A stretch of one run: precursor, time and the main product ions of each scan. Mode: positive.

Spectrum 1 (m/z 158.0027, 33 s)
55.935	7
78.998	10
97.008	5
106.992	100
111.969	4
117.935	3
125.003	44
128.951	18
135.946	9
158.004	5

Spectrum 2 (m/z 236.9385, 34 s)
55.935	16
84.960	6
113.964	10
115.965	66
116.963	6
133.975	9
137.964	7
155.975	17
156.975	5
183.913	38
195.914	10
201.923	14
203.939	7
213.923	100
215.947	7
219.898	7
231.935	8
236.940	10

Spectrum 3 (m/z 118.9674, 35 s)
56.943	5
56.966	4
72.938	3
73.085	5
74.954	4
90.948	4
91.055	100
97.008	6
117.070	3
118.968	3

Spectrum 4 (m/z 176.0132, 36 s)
78.998	7
97.008	6
106.993	100
116.977	5
125.003	66
128.951	19
130.008	4
135.946	7
146.962	4
148.019	8
158.003	74
158.962	4
166.029	4
176.014	16

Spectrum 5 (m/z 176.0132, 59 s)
78.998	6
97.008	8
106.993	100
125.003	91
128.951	13
130.008	4
135.946	5
146.962	4
148.019	9
158.003	88
166.029	5
176.014	22

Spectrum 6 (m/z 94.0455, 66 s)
62.025	75
71.030	100
82.014	6

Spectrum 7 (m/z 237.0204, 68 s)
84.960	18
154.968	8
172.979	30
173.980	3
190.954	4
190.989	100
191.990	10
200.938	21
213.937	10
214.005	9
214.097	4
214.934	4
218.949	82

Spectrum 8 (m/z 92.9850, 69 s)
62.025	89
71.030	100
82.014	8

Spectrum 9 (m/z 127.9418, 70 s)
66.020	8
68.983	82
82.014	100
86.993	46
100.025	47
105.004	9
110.009	81
118.035	7

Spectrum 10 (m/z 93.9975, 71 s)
53.019	3
62.025	89
71.030	100
82.015	9

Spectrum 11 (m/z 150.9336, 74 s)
66.020	5
68.983	22
82.014	45
86.993	9
100.025	14
110.009	100
128.020	84

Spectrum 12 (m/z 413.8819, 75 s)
72.082	4
84.081	3
198.113	17
216.123	100
217.127	10
232.119	6
234.134	64
235.138	6
251.161	3
271.907	5
341.172	4
372.903	4
377.192	12
390.920	5
395.204	7

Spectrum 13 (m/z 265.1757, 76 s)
182.963	48
183.964	7
200.973	100
201.975	15
218.984	67
219.985	9

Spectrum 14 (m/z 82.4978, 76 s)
62.025	85
71.030	100

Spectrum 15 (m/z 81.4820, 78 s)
56.966	100
60.958	7
62.025	14
71.030	30

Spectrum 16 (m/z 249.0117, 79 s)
156.975	6
161.980	5
166.959	22
179.991	29
184.970	100
185.971	4
198.002	5
202.981	45
203.932	8
213.916	5
220.982	5
221.942	8
231.927	37

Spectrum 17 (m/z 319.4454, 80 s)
90.977	3
236.932	3
244.959	10
254.943	23
271.957	4
272.954	100
273.955	11
275.905	6
278.919	3
282.935	6
284.912	7
295.933	6
296.930	8

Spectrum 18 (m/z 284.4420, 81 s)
164.931	40
219.953	13
219.985	14
235.920	14
238.895	30
242.923	40
242.960	52
244.926	18
249.919	64
255.902	16
256.904	55
256.939	21
258.923	61
260.926	100
261.927	20
265.976	20
273.913	20
274.914	18

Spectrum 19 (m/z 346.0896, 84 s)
180.905	12
183.960	7
196.878	5
202.886	5
212.852	100
214.850	6
218.860	9
227.080	4
234.835	4
328.101	4

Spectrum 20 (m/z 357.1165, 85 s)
180.905	23
193.983	12
194.985	6
195.981	6
196.049	5
196.878	33
198.876	39
212.852	100
213.076	5
214.851	95
218.860	16
220.859	31
236.833	20
237.159	7
238.869	7
338.781	84
339.109	6
357.119	43

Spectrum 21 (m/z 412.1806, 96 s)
69.034	5
85.029	11
86.061	17
88.076	15
100.076	9
127.040	7
145.050	8
183.086	7
214.108	12
232.119	22
250.093	5
250.129	28
290.124	5
358.152	6
364.161	10
376.164	17
394.173	100
412.186	55

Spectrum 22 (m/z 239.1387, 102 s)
70.066	8
81.034	3
84.081	10
89.060	3
96.045	4
108.045	3
110.061	6
116.071	4
122.060	35
130.087	5
144.102	6
149.108	6
168.066	6
179.118	4
193.098	10
221.093	5
222.076	7
239.138	100

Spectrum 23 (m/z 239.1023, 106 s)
89.060	2
96.045	2
97.029	3
108.045	2
109.029	3
122.061	3
127.040	3
144.066	6
148.063	2
161.072	2
176.071	5
193.066	2
193.097	2
194.082	5
205.071	2
221.093	5
222.076	10
239.102	100

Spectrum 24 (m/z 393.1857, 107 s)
73.029	6
97.029	6
212.092	11
213.096	16
231.099	7
243.104	7
261.112	11
285.115	11
287.074	15
303.129	5
309.112	8
327.125	13
329.143	11
339.124	11
345.137	34
357.135	59
375.146	100
376.165	10

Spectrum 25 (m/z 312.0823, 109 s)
72.082	62
85.029	4
97.029	8
110.072	12
118.087	100
127.039	4
133.050	10
156.077	6
168.066	5
183.077	4
232.071	4
248.065	4
250.083	6
266.078	74
276.062	5
294.070	16
294.115	11
312.080	86

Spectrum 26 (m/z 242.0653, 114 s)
114.055	11
121.065	4
134.097	3
144.066	4
152.071	4
162.092	46
180.102	100
181.106	3
224.092	8

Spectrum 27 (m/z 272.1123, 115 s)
57.034	2
69.034	3
83.050	3
85.029	2
96.045	13
97.029	6
110.060	5
111.045	27
127.040	2
182.080	2
200.093	3
224.092	2
226.105	3
236.056	2
240.086	2
254.065	4
254.102	7
272.112	100

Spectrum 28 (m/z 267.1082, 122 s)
73.029	9
81.034	12
84.045	8
84.081	23
110.072	50
126.092	13
136.063	7
156.077	58
164.107	13
166.062	12
168.049	6
176.083	20
204.078	8
221.104	100
221.129	9
222.075	16
223.144	12
249.098	82

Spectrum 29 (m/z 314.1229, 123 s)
143.032	3
152.032	6
153.041	4
185.042	4
194.043	9
224.054	13
278.065	6
296.075	100
297.078	5
314.125	42

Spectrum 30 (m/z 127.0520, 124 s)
81.034	5
82.066	4
109.048	100

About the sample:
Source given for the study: cereal vinegar sediment (food)
Mass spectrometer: Q Exactive HF-X
Preparation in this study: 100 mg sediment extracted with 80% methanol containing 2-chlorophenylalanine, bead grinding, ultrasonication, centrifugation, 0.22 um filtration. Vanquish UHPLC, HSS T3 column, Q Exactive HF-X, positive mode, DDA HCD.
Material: cereal vinegar sediment
Extract: 80% methanol
Method: positive mode, HSS T3, Q Exactive HF-X
Project: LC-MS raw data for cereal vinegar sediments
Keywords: cereal vinegar sediment, LC-MS
